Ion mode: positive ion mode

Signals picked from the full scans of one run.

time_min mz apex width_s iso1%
4.66 627.219 2.5e4 7 -
4.67 302.233 2.3e5 7 14
4.67 656.778 1.4e5 7 55
4.67 284.222 1.2e5 6 12
4.67 497.443 9.4e4 10 19
4.67 431.225 9.4e4 9 15
4.67 642.149 8.2e4 8 27
4.67 1250.578 7.4e4 8 54
4.67 447.199 5.9e4 9 13
4.67 732.307 3.7e4 7 28
4.67 545.754 3.2e4 7 38
4.67 406.113 3.0e4 6 -
4.67 384.186 2.8e4 7 -
4.69 289.071 1.0e5 7 13
4.69 170.670 8.6e4 7 11
4.69 162.157 5.8e4 9 -
4.69 212.164 4.5e4 9 -
4.69 451.124 4.2e4 8 -
4.69 283.274 3.9e4 8 -
4.69 753.237 2.8e4 8 27
4.71 417.173 1.8e5 7 14
4.71 476.307 1.5e5 6 -
4.71 187.123 5.1e4 7 -
4.71 170.096 4.3e4 7 -
4.71 158.096 4.2e4 7 -
4.71 554.200 4.0e4 9 24
4.71 768.298 3.2e4 8 -
4.71 217.073 2.7e4 5 -
4.71 635.282 2.6e4 9 -
4.72 102.034 1.7e5 51 -
4.72 158.003 1.3e5 54 -
4.72 202.090 1.2e5 8 -
4.72 444.244 1.0e5 8 16
4.72 443.132 3.9e4 7 -
4.72 427.158 3.2e4 8 -
4.72 182.985 3.0e4 29 -
4.72 553.228 2.5e4 6 -
4.74 169.977 7.7e4 31 -
4.74 384.223 7.2e4 7 15
4.74 422.202 6.5e4 6 21
4.74 561.194 5.8e4 7 24
4.74 304.248 5.8e4 9 -
4.74 577.168 5.1e4 7 21
4.74 317.243 5.0e4 7 -
4.76 430.135 7.9e4 7 -
4.76 462.161 3.0e4 8 -
4.77 1208.570 1.3e5 9 63
4.77 139.018 9.5e4 31 -
4.77 118.086 6.4e4 39 -
4.77 451.401 4.5e4 7 26
4.77 615.779 4.0e4 6 42
4.77 590.369 2.8e4 8 42
4.77 125.986 2.7e4 23 -
4.79 752.421 1.0e5 6 36
4.79 154.990 8.9e4 36 -
4.79 380.191 6.4e4 7 -
4.79 627.155 4.4e4 7 -
4.79 130.008 3.8e4 47 -
4.79 102.013 3.8e4 32 -
4.79 613.302 3.6e4 6 66
4.81 401.121 6.5e4 6 -
4.81 444.181 5.0e4 10 -
4.81 351.141 4.8e4 14 -
4.81 385.147 3.4e4 7 -
4.82 229.589 6.3e4 10 -
4.82 282.218 5.9e4 10 -
4.82 367.115 3.5e4 15 -
4.84 659.325 5.5e4 7 60
4.84 422.311 4.3e4 10 17
4.84 466.301 2.6e4 7 -
4.86 198.185 1.9e5 64 -
4.86 725.347 1.8e5 9 59
4.86 612.250 9.6e4 7 21
4.86 621.181 3.3e4 6 -
4.86 633.179 3.2e4 7 -
4.86 727.824 2.7e4 8 80
4.86 652.317 2.5e4 6 -
4.87 765.185 2.2e5 6 29
4.87 976.511 2.2e5 11 -
4.87 643.312 2.2e5 6 55
4.87 781.159 1.8e5 6 30
4.87 411.592 1.0e5 6 32
4.87 445.184 5.9e4 8 -
4.87 1300.617 5.1e4 7 64
4.87 399.141 4.1e4 7 -
4.87 255.243 3.6e4 8 -
4.87 645.792 3.4e4 10 77
4.87 827.155 3.2e4 6 -
4.87 366.212 2.9e4 6 -
4.87 489.061 2.8e4 5 -
4.87 617.205 2.6e4 4 -
4.89 550.213 1.9e5 7 24
4.89 650.390 1.5e5 6 37
4.89 520.333 1.4e5 6 18
4.89 1432.661 1.3e5 11 72
4.89 429.210 8.9e4 8 16
4.89 571.142 8.8e4 6 33
4.89 597.145 8.6e4 6 29
4.89 1136.291 8.1e4 6 55
4.89 387.141 7.9e4 8 -
